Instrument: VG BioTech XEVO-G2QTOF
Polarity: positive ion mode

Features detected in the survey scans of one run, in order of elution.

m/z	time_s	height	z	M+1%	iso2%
145.955	4	1.5e2	-	-	-
143.962	5	2.0e2	-	-	-
96.961	5	1.3e2	-	-	-
159.963	5	2.6e2	-	-	-
139.961	5	2.1e2	-	-	-
140.999	6	1.1e2	-	-	-
113.959	7	1.4e2	-	-	-
159.967	7	2.9e2	1	13	-
156.968	7	1.8e2	-	-	-
146.935	7	1.1e2	-	-	-
143.959	8	2.8e2	-	-	-
184.988	8	1.4e2	-	-	-
171.990	8	1.1e2	-	-	-
159.962	8	3.4e2	-	-	-
182.961	8	1.8e2	-	-	-
96.959	8	1.3e2	-	-	-
171.993	10	1.8e2	-	-	-
156.966	10	1.5e2	-	-	-
107.950	10	1.6e2	-	-	-
142.961	12	2.1e2	-	-	-
143.963	13	1.4e2	-	-	-
158.005	13	1.1e2	-	-	-
139.964	13	1.5e2	-	-	-
139.960	13	2.1e2	-	-	-
143.955	14	1.9e2	-	-	-
96.960	14	1.6e2	-	-	-
182.986	14	3.5e2	-	-	-
158.001	14	1.5e2	-	-	-
163.943	15	2.3e2	-	-	-
142.957	15	2.0e2	-	-	-
97.967	15	1.4e2	-	-	-
96.962	15	1.6e2	-	-	-
241.882	15	1.2e2	-	-	-
143.960	17	3.3e2	-	-	-
131.964	17	1.1e2	-	-	-
147.930	17	1.8e2	-	-	-
113.960	18	2.5e2	-	-	-
158.001	18	1.2e2	-	-	-
169.978	18	1.3e2	-	-	-
114.970	18	1.2e2	-	-	-
113.964	19	2.8e2	-	-	-
182.984	22	3.8e2	-	-	-
145.928	22	2.4e2	-	-	-
171.992	22	1.2e2	-	-	-
163.939	22	3.9e2	-	-	-
142.964	22	1.2e2	-	-	-
143.957	23	2.6e2	-	-	-
156.965	23	1.8e2	-	-	-
153.126	23	1.1e2	-	-	-
118.941	24	3.0e2	-	-	-
107.950	24	2.2e2	-	-	-
159.965	24	3.0e2	-	-	-
117.935	24	2.5e2	-	-	-
139.967	25	1.4e2	-	-	-
159.969	25	2.4e2	-	-	-
182.963	25	1.2e2	-	-	-
96.960	25	1.8e2	-	-	-
147.931	27	2.0e2	-	-	-
145.930	27	2.1e2	-	-	-
96.961	27	1.5e2	-	-	-
113.963	27	4.1e2	-	-	-
182.976	28	1.3e2	-	-	-
169.976	28	1.3e2	-	-	-
161.966	28	1.2e2	-	-	-
117.934	30	2.2e2	-	-	-
159.966	31	3.5e2	-	-	-
118.942	31	2.3e2	-	-	-
156.967	31	1.4e2	-	-	-
97.969	31	1.2e2	-	-	-
163.940	31	3.1e2	-	-	-
171.993	31	2.0e2	-	-	-
107.952	31	1.6e2	-	-	-
184.988	32	1.6e2	-	-	-
113.963	32	2.4e2	-	-	-
142.964	33	1.5e2	-	-	-
143.964	33	1.3e2	-	-	-
118.937	33	1.3e2	-	-	-
171.995	34	2.1e2	-	-	-
182.984	35	4.4e2	-	-	-
131.968	36	1.1e2	-	-	-
147.929	36	1.3e2	-	-	-
163.943	36	2.8e2	-	-	-
140.995	36	1.3e2	-	-	-
112.956	37	1.2e2	-	-	-
145.928	37	1.5e2	-	-	-
163.939	37	3.4e2	-	-	-
159.971	38	3.1e2	-	-	-
118.946	38	1.9e2	-	-	-
142.957	38	1.4e2	-	-	-
159.965	39	2.8e2	-	-	-
118.942	39	2.2e2	-	-	-
107.948	39	1.3e2	-	-	-
169.977	40	1.3e2	-	-	-
145.933	40	1.3e2	-	-	-
143.956	40	2.9e2	-	-	-
171.992	40	1.4e2	-	-	-
139.965	40	1.7e2	-	-	-
96.960	41	1.5e2	-	-	-
145.926	41	1.4e2	-	-	-
154.970	41	1.2e2	-	-	-
